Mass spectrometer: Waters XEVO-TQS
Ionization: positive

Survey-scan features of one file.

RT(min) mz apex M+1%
5.59 279.434 9.7e6 -
5.59 235.635 8.3e6 -
5.59 216.744 7.7e6 -
5.59 82.900 7.3e6 -
5.59 216.680 6.8e6 -
5.59 279.626 6.3e6 -
5.59 150.208 5.4e6 -
5.59 144.060 5.4e6 -
5.59 222.251 4.6e6 -
5.59 180.371 4.5e6 -
5.59 143.996 4.3e6 -
5.59 223.084 3.9e6 -
5.59 111.271 3.4e6 -
5.59 188.952 3.2e6 -
5.62 59.139 5.4e7 -
5.62 147.454 2.4e7 -
5.62 59.715 1.8e7 -
5.62 60.228 1.7e7 -
5.62 55.873 1.6e7 -
5.62 147.519 1.4e7 -
5.62 82.964 8.6e6 -
5.62 228.335 8.1e6 -
5.62 228.014 8.0e6 -
5.62 83.156 7.6e6 -
5.62 227.758 7.4e6 -
5.62 58.370 7.3e6 -
5.62 227.950 7.0e6 -
5.62 150.144 6.7e6 -
5.62 82.772 6.5e6 -
5.62 83.220 6.4e6 -
5.62 228.527 6.3e6 -
5.62 228.142 6.3e6 -
5.62 83.348 6.2e6 -
5.62 164.169 5.8e6 -
5.62 228.399 5.5e6 -
5.62 228.270 5.3e6 -
5.62 236.403 4.9e6 -
5.62 129.203 4.6e6 -
5.62 266.051 4.6e6 -
5.62 83.412 4.2e6 -
5.62 73.934 4.2e6 -
5.62 148.223 4.2e6 -
5.62 143.420 3.9e6 -
5.62 222.123 3.5e6 -
5.66 58.819 5.7e7 -
5.66 145.469 4.9e7 -
5.66 58.691 4.6e7 -
5.66 59.331 4.6e7 -
5.66 59.267 4.5e7 -
5.66 145.533 2.4e7 -
5.66 60.292 1.7e7 -
5.66 59.651 1.7e7 -
5.66 56.065 1.6e7 -
5.66 56.001 1.5e7 -
5.66 56.257 1.5e7 -
5.66 59.459 1.5e7 -
5.66 56.321 1.4e7 -
5.66 55.809 1.4e7 -
5.66 55.681 1.4e7 -
5.66 55.745 1.4e7 -
5.66 144.252 1.4e7 -
5.66 162.376 9.3e6 -
5.66 279.498 9.0e6 -
5.66 227.694 7.9e6 -
5.66 55.488 7.2e6 -
5.66 144.124 7.1e6 -
5.66 83.028 7.0e6 -
5.66 173.647 6.1e6 -
5.66 60.420 5.7e6 -
5.66 163.593 5.2e6 -
5.66 266.115 4.4e6 -
5.66 58.242 4.3e6 -
5.66 73.998 4.1e6 -
5.66 336.807 4.0e6 -
5.66 453.659 3.6e6 -
5.69 233.649 1.0e7 -
5.69 227.246 8.4e6 -
5.69 351.726 3.7e6 -
5.69 149.760 3.7e6 -
5.69 183.765 3.6e6 -
5.69 265.923 3.5e6 -
5.73 276.873 8.5e7 -
5.73 277.513 8.3e7 -
5.73 220.586 7.9e7 -
5.73 277.577 6.3e7 -
5.73 277.641 5.6e7 -
5.73 220.650 5.2e7 -
5.73 277.705 3.8e7 -
5.73 218.537 3.4e7 -
5.73 220.714 2.9e7 -
5.73 277.769 2.7e7 -
5.73 277.833 2.0e7 -
5.73 220.778 1.9e7 -
5.73 278.153 1.7e7 -
5.73 278.346 1.7e7 -
5.73 277.897 1.7e7 -
5.73 278.217 1.7e7 -
5.73 278.538 1.7e7 -
5.73 278.410 1.6e7 -
5.73 218.473 1.6e7 -
5.73 278.666 1.5e7 -
5.73 277.961 1.4e7 -
5.73 278.602 1.4e7 -
5.73 278.794 1.2e7 -
5.73 221.291 1.0e7 -
5.73 221.675 4.0e6 -
5.73 337.319 3.9e6 -
5.73 351.854 3.6e6 -
5.76 276.809 6.2e7 -
5.76 276.745 4.3e7 -
5.76 276.681 2.5e7 -
5.76 278.089 1.6e7 -
5.76 278.474 1.2e7 -
5.79 235.507 8.2e6 -
5.83 267.652 9.9e6 -
5.83 235.442 6.9e6 -
5.86 226.670 5.0e6 -
5.86 269.445 4.2e6 -
5.86 452.827 3.2e6 -
5.90 233.842 1.1e7 -
5.90 280.203 4.0e6 -
5.93 145.533 2.8e7 -
5.93 145.661 1.3e7 -
5.93 234.162 1.1e7 -
5.93 234.098 1.0e7 -
5.93 233.521 9.5e6 -
5.93 234.290 9.1e6 -
5.93 147.903 6.3e6 -
5.93 269.893 5.9e6 -
5.93 361.587 5.7e6 -
5.93 143.356 5.3e6 -
5.93 234.418 4.8e6 -
5.93 149.952 3.9e6 -
5.96 59.011 6.1e7 -
5.96 58.819 6.1e7 -
5.96 59.139 5.8e7 -
5.96 145.469 5.7e7 -
5.96 59.203 5.6e7 -
5.96 59.267 5.2e7 -
5.96 326.946 3.9e7 -
5.96 327.074 3.9e7 -
5.96 328.803 3.7e7 -
5.96 328.867 3.7e7 -
5.96 328.739 3.7e7 -
5.96 58.563 3.7e7 -
5.96 328.995 3.7e7 -
5.96 326.754 3.5e7 -
5.96 328.931 3.5e7 -
5.96 327.202 3.4e7 -
5.96 327.138 3.4e7 -
5.96 328.611 3.4e7 -
5.96 328.675 3.4e7 -
5.96 329.187 3.3e7 -
5.96 327.394 3.2e7 -
5.96 329.059 3.2e7 -
5.96 326.690 3.2e7 -
5.96 329.123 3.2e7 -
5.96 329.315 3.0e7 -
5.96 329.251 3.0e7 -
5.96 327.266 3.0e7 -
5.96 329.379 2.8e7 -
5.96 326.562 2.7e7 -
5.96 327.330 2.6e7 -
5.96 328.547 2.6e7 -
5.96 329.443 2.5e7 -
5.96 59.908 2.2e7 -
5.96 59.972 2.0e7 -
5.96 58.499 1.9e7 -
5.96 56.129 1.9e7 -
5.96 55.809 1.8e7 -
5.96 146.302 1.8e7 -
5.96 328.483 1.7e7 -
5.96 326.498 1.7e7 -
5.96 59.779 1.7e7 -
5.96 56.193 1.6e7 -
5.96 55.937 1.6e7 -
5.96 60.164 1.6e7 -
5.96 60.292 1.6e7 -
5.96 55.873 1.6e7 -
5.96 147.519 1.5e7 -
5.96 59.459 1.4e7 -
5.96 144.252 1.3e7 -
5.96 60.356 1.3e7 -
5.96 139.962 1.2e7 -
5.96 55.616 1.2e7 -
5.96 59.523 1.2e7 -
5.96 139.834 1.1e7 -
5.96 140.154 1.0e7 -
5.96 235.827 9.8e6 -
5.96 140.090 9.7e6 -
5.96 139.706 9.6e6 -
5.96 139.770 9.6e6 -
5.96 139.577 9.2e6 -
5.96 144.188 9.1e6 -
5.96 236.275 9.0e6 -
5.96 139.642 8.5e6 -
5.96 139.898 8.5e6 -
5.96 140.026 8.4e6 -
5.96 140.218 8.1e6 -
5.96 251.323 7.6e6 -
5.96 234.354 7.1e6 -
5.96 82.836 6.9e6 -
5.96 236.339 6.8e6 -
5.96 147.583 6.8e6 -
5.96 83.348 6.7e6 -
5.96 139.513 6.6e6 -
5.96 148.095 6.5e6 -
5.96 60.420 6.4e6 -
5.96 251.003 6.4e6 -
5.96 148.031 6.2e6 -
5.96 82.772 5.9e6 -
5.96 279.690 5.4e6 -
5.96 268.420 5.2e6 -
5.96 139.449 5.2e6 -
5.96 58.242 4.9e6 -
5.96 74.190 4.9e6 -
5.96 236.403 4.6e6 -
5.96 74.126 4.5e6 -
5.96 183.829 4.5e6 -
5.96 453.851 4.0e6 -
5.96 270.341 3.9e6 -
5.96 142.780 3.8e6 -
5.96 138.809 3.8e6 -
6.00 59.075 6.2e7 -
6.00 58.947 6.0e7 -
6.00 58.883 5.8e7 -
6.00 58.627 3.9e7 -
6.00 327.010 3.5e7 -
6.00 326.882 3.5e7 -
6.00 326.818 3.4e7 -
6.00 147.454 3.0e7 -
6.00 326.626 2.9e7 -
6.00 329.507 2.3e7 -
6.00 146.174 1.6e7 -
6.00 56.257 1.6e7 -
6.00 59.587 1.4e7 -
6.00 146.046 1.4e7 -
6.00 235.891 9.0e6 -
6.00 140.282 8.9e6 -
6.00 329.699 7.7e6 -
6.00 83.092 7.6e6 -
6.00 55.488 7.2e6 -
6.00 227.502 6.9e6 -
6.00 128.050 6.5e6 -
6.00 128.434 5.6e6 -
6.00 359.794 5.4e6 -
6.00 147.967 5.4e6 -
6.00 143.036 5.4e6 -
6.00 74.254 5.2e6 -
6.00 359.922 5.1e6 -
6.00 184.021 5.1e6 -
6.00 143.292 4.7e6 -
6.00 150.016 4.7e6 -
6.00 73.934 4.5e6 -
6.00 149.824 4.0e6 -
6.03 58.755 5.4e7 -
6.03 58.691 4.5e7 -
6.03 59.331 4.5e7 -
6.03 59.395 3.2e7 -
6.03 144.316 2.1e7 -
6.03 56.001 2.0e7 -
6.03 56.065 1.9e7 -
6.03 59.844 1.8e7 -
6.03 55.745 1.7e7 -
6.03 60.228 1.6e7 -
6.03 56.321 1.6e7 -
6.03 55.681 1.6e7 -
6.03 59.715 1.5e7 -
6.03 59.651 1.4e7 -
6.03 58.434 1.4e7 -
6.03 55.552 1.1e7 -
6.03 235.763 1.0e7 -
6.03 233.714 1.0e7 -
6.03 234.226 9.9e6 -
6.03 83.028 9.1e6 -
6.03 233.457 8.9e6 -
6.03 359.602 8.2e6 -
6.03 279.562 7.9e6 -
6.03 227.182 7.8e6 -
6.03 56.385 7.2e6 -
6.03 359.666 7.0e6 -
6.03 270.085 7.0e6 -
6.03 147.647 6.6e6 -
6.03 147.711 6.5e6 -
6.03 269.765 6.5e6 -
6.03 74.062 6.4e6 -
6.03 147.775 6.4e6 -
6.03 143.100 6.2e6 -
6.03 181.523 6.2e6 -
6.03 150.272 6.0e6 -
6.03 173.583 5.7e6 -
6.03 111.079 5.4e6 -
6.03 73.741 5.4e6 -
6.03 184.405 5.4e6 -
6.03 359.730 5.3e6 -
6.03 270.405 5.1e6 -
6.03 74.318 5.0e6 -
6.03 73.805 5.0e6 -
6.03 360.114 4.5e6 -
6.03 162.440 4.4e6 -
6.03 150.336 4.3e6 -
6.03 164.361 4.2e6 -
6.03 139.257 3.9e6 -
6.07 145.725 1.5e7 -
6.07 233.970 1.1e7 -
6.07 236.083 1.0e7 -
6.07 227.310 9.7e6 -
6.07 227.118 9.5e6 -
6.07 226.990 8.5e6 -
6.07 270.021 8.4e6 -
6.07 227.374 7.2e6 -
6.07 147.839 6.7e6 -
6.07 73.869 6.5e6 -
6.07 269.637 6.5e6 -
6.07 227.566 6.4e6 -
6.07 227.630 6.4e6 -
6.07 143.228 5.5e6 -
6.07 148.287 5.3e6 -
6.07 142.908 5.1e6 -
6.07 142.972 4.8e6 -
6.07 360.306 4.6e6 -
6.07 453.915 4.4e6 -
6.07 360.242 3.9e6 -
6.10 235.955 9.3e6 -
6.10 285.261 6.6e6 -
6.10 360.178 5.9e6 -
6.13 278.858 1.1e7 -
6.17 279.114 1.2e7 -
6.17 233.906 1.1e7 -
6.17 233.585 8.8e6 -
6.17 226.798 6.6e6 -
6.17 359.986 5.6e6 -
6.20 230.192 3.7e7 -
6.20 230.320 3.7e7 -
6.20 230.128 3.6e7 -
6.20 230.384 3.5e7 -
6.20 230.256 3.4e7 -
6.20 230.063 3.3e7 -
6.20 230.448 3.3e7 -
6.20 229.999 3.1e7 -
6.20 229.935 3.0e7 -
6.20 230.512 3.0e7 -
6.20 229.871 2.8e7 -
6.20 230.576 2.3e7 -
6.20 453.275 9.7e6 -
6.20 235.699 9.2e6 -
6.20 452.955 8.6e6 -
6.20 453.339 6.2e6 -
6.24 342.890 5.0e7 -
6.24 343.082 4.8e7 -
6.24 342.698 4.7e7 -
6.24 343.018 4.6e7 -
6.24 342.762 4.6e7 -
6.24 342.826 4.4e7 -
6.24 343.146 4.4e7 -
6.24 342.954 4.3e7 -
6.24 342.634 4.1e7 -
6.24 343.210 3.8e7 -
6.24 343.274 3.6e7 -
6.24 342.570 3.3e7 -
6.24 343.338 3.1e7 -
6.24 343.402 2.8e7 -
6.27 524.151 4.7e7 -
6.27 524.216 4.1e7 -
6.27 568.520 4.1e7 -
6.27 568.072 4.0e7 -
6.27 524.087 3.8e7 -
6.27 567.880 3.5e7 -
6.27 327.074 3.1e7 -
6.27 568.904 3.1e7 -
6.27 326.818 3.0e7 -
6.27 327.138 3.0e7 -
6.27 327.010 2.9e7 -
6.27 327.202 2.7e7 -
6.27 326.882 2.7e7 -
6.27 326.946 2.6e7 -
6.27 327.266 2.5e7 -
6.27 326.690 2.5e7 -
6.27 326.754 2.3e7 -
6.27 327.330 2.0e7 -
6.30 699.958 8.4e7 -
6.30 656.167 8.4e7 -
6.30 513.779 8.4e7 -
6.30 700.918 8.3e7 -
6.30 700.662 8.3e7 -
6.30 700.726 8.3e7 -
6.30 656.423 8.3e7 -
6.30 656.295 8.3e7 -
6.30 656.039 8.2e7 -
6.30 447.385 8.2e7 -
6.30 656.103 8.1e7 -
6.30 832.865 8.1e7 -
6.30 513.459 8.0e7 -
6.30 701.110 8.0e7 -
6.30 744.837 8.0e7 -
6.30 789.459 8.0e7 -
6.30 656.487 7.9e7 -
6.30 491.050 7.9e7 -
6.30 447.449 7.9e7 -
6.30 469.218 7.8e7 -
